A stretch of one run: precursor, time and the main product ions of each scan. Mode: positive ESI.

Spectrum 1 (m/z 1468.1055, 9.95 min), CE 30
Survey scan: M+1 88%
```text
185.077, 7
184.073, 100
125.000, 5
```

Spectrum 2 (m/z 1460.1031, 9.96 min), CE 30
```text
760.585, 3
185.077, 5
184.073, 100
125.000, 5
```

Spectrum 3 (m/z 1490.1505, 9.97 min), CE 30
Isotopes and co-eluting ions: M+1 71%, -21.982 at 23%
```text
185.077, 6
184.073, 100
125.000, 5
```

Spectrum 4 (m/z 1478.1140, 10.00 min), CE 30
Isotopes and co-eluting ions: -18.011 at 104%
```text
760.585, 2
185.077, 5
184.073, 100
125.000, 5
```

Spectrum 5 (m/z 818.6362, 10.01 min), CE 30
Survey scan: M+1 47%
```text
185.077, 5
184.073, 100
125.000, 2
86.097, 6
```

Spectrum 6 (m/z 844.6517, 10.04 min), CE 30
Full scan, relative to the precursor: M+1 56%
```text
185.077, 6
184.073, 100
125.000, 2
86.097, 5
```

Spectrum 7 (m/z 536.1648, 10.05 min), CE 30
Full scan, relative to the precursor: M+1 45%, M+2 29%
```text
415.036, 5
344.976, 5
301.060, 5
300.062, 9
299.062, 35
282.279, 12
281.051, 3
264.268, 100
252.268, 10
239.095, 4
167.055, 16
149.045, 8
91.058, 5
73.048, 7
```

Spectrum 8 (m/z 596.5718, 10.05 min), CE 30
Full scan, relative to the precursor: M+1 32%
```text
92.080, 3
92.075, 3
60.065, 2
59.061, 100
```

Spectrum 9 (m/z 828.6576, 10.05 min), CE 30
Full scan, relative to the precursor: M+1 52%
```text
185.077, 6
184.073, 100
102.128, 3
86.097, 6
59.061, 3
```

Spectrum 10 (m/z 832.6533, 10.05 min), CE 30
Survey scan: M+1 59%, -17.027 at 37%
```text
185.077, 6
184.073, 100
146.982, 2
125.000, 3
86.097, 7
```

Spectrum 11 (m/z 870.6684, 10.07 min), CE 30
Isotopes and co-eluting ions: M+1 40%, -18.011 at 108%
```text
185.077, 5
184.073, 100
125.000, 2
118.123, 2
102.128, 4
86.097, 7
```

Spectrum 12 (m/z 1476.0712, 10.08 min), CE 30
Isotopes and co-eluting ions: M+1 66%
```text
603.535, 2
392.292, 4
363.289, 7
359.258, 6
335.257, 2
294.315, 2
185.077, 3
184.073, 100
125.000, 5
109.101, 2
```

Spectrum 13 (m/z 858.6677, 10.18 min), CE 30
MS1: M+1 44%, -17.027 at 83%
```text
185.077, 7
184.073, 100
146.982, 2
125.000, 2
92.075, 3
88.113, 2
86.097, 7
```

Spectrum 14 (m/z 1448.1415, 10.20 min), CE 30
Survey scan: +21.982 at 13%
```text
746.609, 3
185.077, 5
184.073, 100
125.000, 5
```

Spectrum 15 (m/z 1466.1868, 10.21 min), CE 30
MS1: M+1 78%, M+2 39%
```text
185.077, 6
184.073, 100
125.000, 5
```

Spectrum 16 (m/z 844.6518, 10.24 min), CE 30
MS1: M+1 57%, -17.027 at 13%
```text
185.077, 4
184.073, 100
86.097, 7
```

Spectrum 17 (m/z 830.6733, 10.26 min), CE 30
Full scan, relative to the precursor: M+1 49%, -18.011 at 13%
```text
185.077, 5
184.073, 100
125.000, 2
102.128, 3
86.097, 5
```

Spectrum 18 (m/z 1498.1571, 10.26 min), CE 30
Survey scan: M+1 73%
```text
746.605, 2
605.551, 3
185.077, 6
184.073, 100
125.000, 5
```

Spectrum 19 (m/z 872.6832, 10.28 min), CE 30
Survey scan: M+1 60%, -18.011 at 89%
```text
185.077, 5
184.073, 100
125.000, 2
86.097, 7
```

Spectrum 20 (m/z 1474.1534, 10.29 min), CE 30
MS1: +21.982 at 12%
```text
607.559, 3
606.554, 14
605.550, 33
392.292, 5
339.289, 5
338.277, 4
337.274, 16
294.316, 2
185.077, 5
184.073, 100
125.000, 4
121.101, 3
109.102, 3
```

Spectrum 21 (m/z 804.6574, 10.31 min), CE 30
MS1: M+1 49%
```text
185.077, 6
184.073, 100
86.097, 5
59.061, 4
```

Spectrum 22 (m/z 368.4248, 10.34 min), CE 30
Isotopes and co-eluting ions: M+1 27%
```text
368.425, 100
232.104, 2
173.116, 2
147.116, 2
129.055, 6
120.966, 2
111.045, 2
109.102, 2
101.060, 3
95.086, 3
92.077, 5
71.086, 3
60.082, 2
57.071, 2
```

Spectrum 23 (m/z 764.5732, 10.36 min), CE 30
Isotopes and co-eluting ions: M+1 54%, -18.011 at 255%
```text
184.073, 13
103.131, 7
102.128, 100
60.082, 5
```

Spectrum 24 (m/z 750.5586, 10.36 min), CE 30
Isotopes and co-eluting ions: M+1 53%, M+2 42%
```text
607.558, 5
606.554, 9
185.077, 6
184.073, 31
109.102, 3
95.086, 4
89.116, 6
88.113, 100
86.097, 3
83.086, 3
81.071, 4
71.086, 3
67.055, 3
57.071, 3
```

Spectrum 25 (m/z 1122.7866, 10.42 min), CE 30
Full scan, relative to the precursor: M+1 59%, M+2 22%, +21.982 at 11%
```text
619.621, 7
618.616, 9
600.607, 2
354.373, 3
283.284, 2
282.280, 11
278.284, 4
268.263, 2
265.272, 19
264.268, 100
264.239, 2
252.268, 10
251.256, 3
250.253, 22
```

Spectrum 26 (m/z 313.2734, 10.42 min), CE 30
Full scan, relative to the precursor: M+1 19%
```text
313.271, 100
141.133, 19
123.117, 20
121.101, 24
97.102, 25
95.086, 50
92.079, 59
85.102, 55
83.086, 44
81.071, 43
71.087, 54
69.071, 28
57.071, 73
57.034, 19
```

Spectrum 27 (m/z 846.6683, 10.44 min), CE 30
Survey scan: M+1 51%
```text
185.077, 5
184.073, 100
86.097, 5
```

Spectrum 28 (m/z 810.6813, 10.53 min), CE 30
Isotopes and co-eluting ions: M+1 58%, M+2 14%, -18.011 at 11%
```text
282.279, 2
265.272, 4
264.268, 19
184.073, 100
125.000, 4
86.097, 8
```

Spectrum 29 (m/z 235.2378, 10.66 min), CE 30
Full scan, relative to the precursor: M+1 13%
```text
132.138, 10
119.126, 7
118.123, 100
76.076, 2
```

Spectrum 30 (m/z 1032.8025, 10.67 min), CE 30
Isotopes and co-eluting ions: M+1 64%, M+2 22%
```text
736.888, 8
632.632, 13
620.013, 9
607.566, 9
406.452, 8
265.272, 16
264.269, 100
264.243, 12
252.269, 12
192.037, 8
157.154, 8
```

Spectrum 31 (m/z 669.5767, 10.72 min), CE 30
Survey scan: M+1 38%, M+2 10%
```text
652.613, 3
312.298, 4
311.294, 14
284.267, 5
283.263, 19
102.128, 4
95.086, 3
92.075, 4
81.071, 3
71.086, 4
60.082, 3
60.045, 4
59.061, 100
57.071, 3
```

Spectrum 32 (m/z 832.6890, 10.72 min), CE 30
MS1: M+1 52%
```text
776.587, 4
652.603, 8
361.273, 4
186.078, 3
185.077, 9
184.073, 100
131.086, 4
95.086, 5
93.071, 4
91.055, 4
86.097, 11
83.086, 3
81.071, 7
67.055, 5
```

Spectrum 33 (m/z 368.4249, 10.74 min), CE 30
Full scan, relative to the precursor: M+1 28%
```text
368.425, 100
161.132, 8
147.117, 7
129.055, 9
123.117, 4
111.044, 7
109.102, 5
102.128, 5
97.101, 5
95.086, 6
92.076, 4
83.086, 6
81.071, 5
71.086, 5
```

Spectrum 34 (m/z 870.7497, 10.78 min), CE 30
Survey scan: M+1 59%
```text
666.599, 2
611.279, 2
558.978, 2
507.242, 3
282.279, 4
265.271, 12
264.268, 57
252.269, 4
185.077, 6
184.073, 100
125.000, 2
110.097, 3
92.076, 5
86.097, 6
```

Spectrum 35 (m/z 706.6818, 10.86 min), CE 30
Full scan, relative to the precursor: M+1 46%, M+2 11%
```text
184.073, 7
60.065, 3
59.061, 100
```

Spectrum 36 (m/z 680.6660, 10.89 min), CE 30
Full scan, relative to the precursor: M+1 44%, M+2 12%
```text
383.313, 2
336.286, 2
264.269, 3
92.078, 4
89.060, 3
60.065, 2
59.061, 100
57.071, 2
```

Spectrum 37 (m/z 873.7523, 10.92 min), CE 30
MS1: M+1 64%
```text
185.077, 6
184.073, 100
125.000, 2
86.097, 7
```

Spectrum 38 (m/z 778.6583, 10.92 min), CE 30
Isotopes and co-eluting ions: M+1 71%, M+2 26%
```text
289.060, 5
272.048, 5
271.048, 20
256.053, 3
255.053, 13
243.017, 10
240.059, 4
239.058, 15
227.021, 10
186.078, 4
185.077, 11
184.073, 100
118.123, 4
86.097, 8
```

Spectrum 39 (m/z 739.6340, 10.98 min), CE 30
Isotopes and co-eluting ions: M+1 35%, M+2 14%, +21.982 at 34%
```text
720.994, 5
532.112, 4
281.028, 4
229.001, 5
224.799, 3
213.007, 4
184.073, 8
103.132, 7
102.128, 100
71.086, 3
60.082, 7
59.061, 100
```

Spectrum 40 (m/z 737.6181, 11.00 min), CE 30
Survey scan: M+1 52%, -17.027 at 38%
```text
722.332, 4
449.293, 5
444.264, 4
375.227, 3
230.001, 5
229.002, 13
213.007, 7
197.010, 6
186.078, 4
184.073, 20
102.128, 21
92.078, 9
88.112, 4
59.061, 100
```

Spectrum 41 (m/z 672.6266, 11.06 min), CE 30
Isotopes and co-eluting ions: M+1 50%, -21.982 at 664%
```text
672.625, 100
369.335, 15
123.117, 9
109.101, 9
97.102, 8
95.086, 11
92.080, 9
92.075, 9
85.102, 7
83.086, 8
81.071, 9
71.086, 11
69.071, 6
57.071, 13
```

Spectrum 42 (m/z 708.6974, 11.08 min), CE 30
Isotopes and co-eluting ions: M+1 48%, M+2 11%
```text
264.268, 2
60.065, 2
59.061, 100
```

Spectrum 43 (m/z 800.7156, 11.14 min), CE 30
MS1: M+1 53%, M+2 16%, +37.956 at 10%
```text
184.073, 59
103.132, 7
102.128, 100
86.097, 5
60.082, 5
```

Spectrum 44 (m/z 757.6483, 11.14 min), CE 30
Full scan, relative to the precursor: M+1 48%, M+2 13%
```text
184.073, 51
92.078, 3
88.113, 7
86.097, 3
60.065, 3
59.061, 100
```

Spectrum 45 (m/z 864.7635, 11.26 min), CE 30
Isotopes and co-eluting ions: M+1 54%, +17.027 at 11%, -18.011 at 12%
```text
592.505, 52
591.497, 69
577.517, 73
551.505, 64
184.073, 54
135.117, 59
109.102, 77
95.086, 95
85.102, 69
83.086, 100
81.071, 91
71.086, 75
69.071, 58
67.055, 54
```

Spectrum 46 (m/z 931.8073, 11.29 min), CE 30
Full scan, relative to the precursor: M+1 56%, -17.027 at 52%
```text
867.591, 28
757.775, 25
652.573, 25
571.039, 25
358.993, 25
220.921, 21
184.073, 100
132.961, 20
102.128, 34
```

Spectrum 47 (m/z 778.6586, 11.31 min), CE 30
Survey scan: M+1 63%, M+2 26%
```text
491.340, 18
289.059, 15
272.050, 19
271.048, 100
256.054, 11
255.054, 51
243.017, 35
239.059, 57
227.022, 32
185.076, 10
184.073, 57
102.128, 10
92.079, 14
59.061, 43
```

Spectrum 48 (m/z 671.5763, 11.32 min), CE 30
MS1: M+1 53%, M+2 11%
```text
369.351, 100
362.437, 38
161.133, 62
147.117, 66
135.117, 68
109.101, 70
95.086, 82
92.079, 84
83.086, 72
81.071, 83
71.086, 47
69.071, 41
59.061, 70
57.071, 43
```

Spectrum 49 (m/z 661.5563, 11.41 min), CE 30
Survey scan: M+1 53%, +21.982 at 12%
```text
495.263, 58
448.702, 34
399.463, 34
369.352, 78
161.132, 39
147.117, 35
135.116, 36
109.101, 53
95.086, 100
92.079, 79
85.102, 45
71.086, 53
59.061, 48
57.071, 94
```

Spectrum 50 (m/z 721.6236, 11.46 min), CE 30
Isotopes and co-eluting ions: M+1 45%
```text
643.001, 3
547.000, 3
339.287, 5
257.946, 4
184.073, 24
160.977, 3
138.170, 3
109.102, 4
95.086, 4
92.078, 3
89.060, 6
85.102, 3
71.086, 5
59.061, 100
```

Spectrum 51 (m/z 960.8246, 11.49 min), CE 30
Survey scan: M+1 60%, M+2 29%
```text
698.187, 64
577.680, 58
568.697, 68
363.802, 53
339.092, 60
255.016, 61
218.944, 60
184.072, 68
102.128, 67
92.079, 100
92.074, 60
85.102, 77
71.086, 88
```

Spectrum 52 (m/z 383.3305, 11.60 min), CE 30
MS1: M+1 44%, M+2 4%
```text
383.330, 100
345.230, 11
188.022, 11
136.940, 16
128.831, 10
109.066, 13
81.071, 32
66.972, 13
59.061, 20
```

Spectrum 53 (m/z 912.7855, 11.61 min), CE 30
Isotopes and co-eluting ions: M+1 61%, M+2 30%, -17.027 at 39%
```text
684.335, 38
368.314, 32
324.099, 34
277.217, 43
184.073, 91
109.102, 80
97.102, 62
95.086, 100
92.079, 58
85.102, 45
81.071, 54
71.086, 70
69.071, 41
67.055, 42
```

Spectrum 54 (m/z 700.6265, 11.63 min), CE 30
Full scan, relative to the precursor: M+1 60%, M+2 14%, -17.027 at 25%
```text
161.027, 6
145.012, 4
144.020, 7
143.016, 100
115.022, 26
105.001, 5
89.006, 33
85.102, 3
73.029, 6
71.086, 3
57.071, 4
55.019, 52
```

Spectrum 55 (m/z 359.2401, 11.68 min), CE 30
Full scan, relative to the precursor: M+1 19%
```text
359.238, 100
169.938, 12
130.868, 14
92.081, 23
92.075, 27
65.008, 12
```

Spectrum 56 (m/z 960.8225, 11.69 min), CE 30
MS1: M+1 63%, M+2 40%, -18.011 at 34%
```text
944.075, 54
425.091, 43
297.822, 53
267.971, 46
170.154, 83
157.027, 46
142.123, 72
108.120, 43
102.128, 100
81.071, 46
71.050, 35
```

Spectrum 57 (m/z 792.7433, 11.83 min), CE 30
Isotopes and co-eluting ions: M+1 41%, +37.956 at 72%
```text
549.493, 50
262.317, 34
184.073, 96
95.086, 65
90.990, 32
85.102, 58
81.071, 56
71.086, 84
69.070, 52
59.061, 58
57.071, 100
57.035, 49
```

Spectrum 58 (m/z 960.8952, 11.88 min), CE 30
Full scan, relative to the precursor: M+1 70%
```text
128.107, 5
103.131, 6
102.128, 100
100.113, 3
92.075, 2
74.097, 2
```

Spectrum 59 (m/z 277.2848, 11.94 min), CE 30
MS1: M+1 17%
```text
274.274, 9
195.989, 19
194.993, 12
193.996, 7
177.978, 11
176.983, 20
158.973, 13
153.967, 11
149.023, 100
146.154, 67
132.138, 37
116.987, 12
98.976, 26
57.071, 21
```

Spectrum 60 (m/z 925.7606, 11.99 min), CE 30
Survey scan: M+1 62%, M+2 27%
```text
578.408, 34
376.880, 33
249.729, 33
220.014, 33
184.073, 100
92.079, 33
85.102, 46
71.086, 59
```

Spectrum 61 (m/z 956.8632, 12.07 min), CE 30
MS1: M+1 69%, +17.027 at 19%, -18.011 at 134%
```text
659.595, 81
603.532, 41
135.117, 46
109.102, 54
107.086, 47
97.102, 53
95.086, 91
93.070, 52
92.077, 100
83.086, 92
81.071, 86
71.086, 44
69.071, 43
67.055, 48
```

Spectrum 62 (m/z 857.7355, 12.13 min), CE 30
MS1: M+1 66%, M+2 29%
```text
651.803, 7
399.796, 7
399.267, 7
357.863, 8
184.074, 100
141.042, 6
125.000, 7
92.079, 8
87.074, 6
86.097, 6
71.087, 7
```

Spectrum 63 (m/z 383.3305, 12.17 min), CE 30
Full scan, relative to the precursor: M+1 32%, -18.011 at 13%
```text
383.331, 100
363.784, 16
358.729, 16
293.788, 16
161.132, 18
91.959, 20
81.071, 27
69.049, 18
59.061, 24
```

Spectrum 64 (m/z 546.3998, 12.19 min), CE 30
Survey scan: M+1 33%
```text
523.489, 37
406.714, 37
403.877, 34
298.856, 33
284.327, 32
213.226, 42
168.106, 31
162.097, 43
136.941, 57
102.129, 53
89.060, 100
82.912, 29
79.059, 28
```

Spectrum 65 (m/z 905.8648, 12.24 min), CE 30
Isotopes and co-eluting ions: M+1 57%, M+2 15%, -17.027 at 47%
```text
605.550, 80
604.537, 46
471.917, 50
430.045, 46
320.758, 41
184.073, 66
109.102, 41
95.086, 66
92.081, 68
92.075, 85
85.102, 100
81.071, 96
71.086, 68
69.071, 40
```

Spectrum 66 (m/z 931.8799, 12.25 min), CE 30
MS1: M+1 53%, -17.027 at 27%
```text
661.615, 37
635.603, 68
633.286, 37
456.505, 35
184.073, 95
109.102, 64
97.101, 39
95.086, 66
92.079, 94
88.113, 100
81.070, 44
75.034, 27
```

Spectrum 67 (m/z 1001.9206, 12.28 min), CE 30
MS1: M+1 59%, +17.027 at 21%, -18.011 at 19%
```text
887.636, 28
622.440, 33
553.246, 27
128.107, 28
92.076, 100
```

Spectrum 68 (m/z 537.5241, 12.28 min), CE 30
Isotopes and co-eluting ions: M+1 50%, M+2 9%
```text
525.628, 35
422.002, 33
108.019, 30
107.912, 29
89.869, 38
85.102, 61
83.964, 28
78.967, 30
71.086, 100
57.071, 58
```

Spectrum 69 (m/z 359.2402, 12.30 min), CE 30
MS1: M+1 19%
```text
359.239, 100
321.468, 37
107.153, 35
96.589, 35
86.225, 32
84.841, 38
66.688, 31
59.061, 42
56.252, 28
```

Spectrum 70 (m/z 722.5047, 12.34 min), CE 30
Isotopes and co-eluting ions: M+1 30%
```text
630.567, 61
559.102, 43
460.044, 41
269.096, 45
184.073, 50
133.867, 39
133.086, 57
92.077, 79
89.060, 100
71.086, 54
59.061, 57
52.980, 31
```

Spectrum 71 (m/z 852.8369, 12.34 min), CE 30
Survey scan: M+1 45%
```text
556.045, 66
227.024, 58
199.873, 58
184.073, 72
172.973, 67
150.135, 52
85.102, 72
83.086, 50
71.086, 100
```

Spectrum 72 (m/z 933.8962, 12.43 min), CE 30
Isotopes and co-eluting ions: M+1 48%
```text
663.623, 66
386.925, 42
192.180, 41
184.074, 76
112.088, 38
97.102, 100
85.102, 62
83.086, 63
72.930, 44
69.071, 42
```

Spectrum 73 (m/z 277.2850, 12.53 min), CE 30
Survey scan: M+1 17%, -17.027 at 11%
```text
195.989, 14
176.983, 25
158.973, 8
153.968, 8
149.023, 64
146.154, 100
135.957, 11
132.138, 45
116.986, 9
112.896, 15
98.976, 17
92.080, 18
59.061, 16
57.071, 15
```

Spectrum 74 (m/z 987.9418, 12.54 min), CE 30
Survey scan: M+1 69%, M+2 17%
```text
928.270, 67
558.502, 63
373.192, 64
281.946, 51
121.915, 52
92.077, 100
71.086, 60
```

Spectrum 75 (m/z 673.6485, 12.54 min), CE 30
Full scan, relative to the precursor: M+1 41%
```text
533.033, 72
279.121, 68
92.078, 100
87.064, 59
83.086, 56
76.006, 53
72.046, 55
71.086, 74
69.071, 81
62.078, 59
59.061, 63
57.071, 74
```

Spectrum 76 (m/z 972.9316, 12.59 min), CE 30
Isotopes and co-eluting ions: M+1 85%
```text
910.382, 100
835.424, 92
543.080, 84
418.208, 99
394.097, 87
207.248, 94
```

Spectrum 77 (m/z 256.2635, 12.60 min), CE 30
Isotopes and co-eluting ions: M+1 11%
```text
256.262, 100
189.165, 35
171.944, 63
155.199, 38
140.104, 91
119.974, 37
59.061, 78
58.081, 30
```

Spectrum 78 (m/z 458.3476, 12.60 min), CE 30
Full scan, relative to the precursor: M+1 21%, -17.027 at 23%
```text
196.683, 35
180.627, 39
165.117, 40
138.624, 35
119.769, 42
108.333, 33
89.061, 38
77.718, 33
69.452, 31
68.531, 31
59.061, 100
```

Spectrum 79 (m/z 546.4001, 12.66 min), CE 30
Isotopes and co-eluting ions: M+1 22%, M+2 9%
```text
483.873, 45
102.129, 43
89.060, 100
59.981, 33
59.061, 91
56.061, 32
```

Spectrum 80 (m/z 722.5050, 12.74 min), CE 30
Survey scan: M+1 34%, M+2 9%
```text
600.984, 62
566.833, 62
113.979, 63
92.080, 96
92.075, 100
89.060, 96
59.061, 89
58.911, 43
```

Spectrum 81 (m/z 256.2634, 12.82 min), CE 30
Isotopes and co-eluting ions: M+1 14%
```text
256.262, 61
175.985, 46
140.104, 38
92.078, 42
89.986, 36
59.061, 100
58.066, 32
57.071, 35
```

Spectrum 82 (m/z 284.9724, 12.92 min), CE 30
```text
249.185, 100
119.049, 61
97.101, 69
83.086, 69
76.078, 51
69.071, 81
59.061, 62
59.017, 39
58.066, 44
```

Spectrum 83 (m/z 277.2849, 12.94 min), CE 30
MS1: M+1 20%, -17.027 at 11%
```text
195.990, 14
194.993, 14
176.982, 34
158.973, 23
149.023, 45
147.157, 16
146.154, 100
132.138, 45
130.123, 10
114.983, 8
112.896, 10
98.976, 28
59.061, 31
57.071, 14
```

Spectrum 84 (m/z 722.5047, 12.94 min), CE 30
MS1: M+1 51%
```text
191.105, 55
184.075, 71
167.016, 50
133.086, 75
59.061, 100
```

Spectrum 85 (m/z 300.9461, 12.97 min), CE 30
```text
240.232, 47
136.941, 23
102.092, 23
60.927, 7
59.061, 100
```

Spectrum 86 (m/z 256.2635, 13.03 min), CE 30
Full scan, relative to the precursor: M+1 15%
```text
256.263, 54
196.985, 21
175.985, 35
171.946, 25
170.117, 22
140.105, 32
122.902, 20
63.029, 21
59.061, 100
58.066, 20
```

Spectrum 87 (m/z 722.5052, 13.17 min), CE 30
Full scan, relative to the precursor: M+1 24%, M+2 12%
```text
405.682, 30
184.073, 35
169.005, 31
144.037, 28
133.085, 36
101.052, 28
92.077, 36
89.060, 81
71.086, 32
59.061, 100
```

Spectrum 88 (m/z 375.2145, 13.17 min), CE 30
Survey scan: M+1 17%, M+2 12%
```text
341.000, 35
242.123, 33
202.292, 31
178.339, 30
148.740, 32
93.614, 27
88.615, 29
75.470, 29
73.622, 30
59.061, 100
```

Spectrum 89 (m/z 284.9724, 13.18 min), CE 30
```text
249.185, 100
221.188, 60
178.077, 44
154.121, 41
119.977, 35
97.102, 55
92.077, 34
69.070, 48
59.061, 79
```

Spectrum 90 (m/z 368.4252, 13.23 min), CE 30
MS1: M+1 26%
```text
368.425, 86
338.860, 12
268.265, 16
129.055, 22
117.036, 13
101.061, 15
75.982, 10
59.061, 100
```

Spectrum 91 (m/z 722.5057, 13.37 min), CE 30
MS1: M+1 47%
```text
585.767, 28
544.966, 26
140.149, 21
133.086, 25
92.076, 30
91.863, 20
89.061, 49
59.061, 100
```

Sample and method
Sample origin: Homo sapiens
Mass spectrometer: Thermo Q Exactive Orbitrap
Strain: THP1
Material: cultured cells
Genotype: IFITM3 overexpression
Sample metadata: chromatography: Reversed phase; ACQUITY UPLC HSS T3 (150 x 2.1mm,1.8um); group: THP1 Oe-IFITM3
Data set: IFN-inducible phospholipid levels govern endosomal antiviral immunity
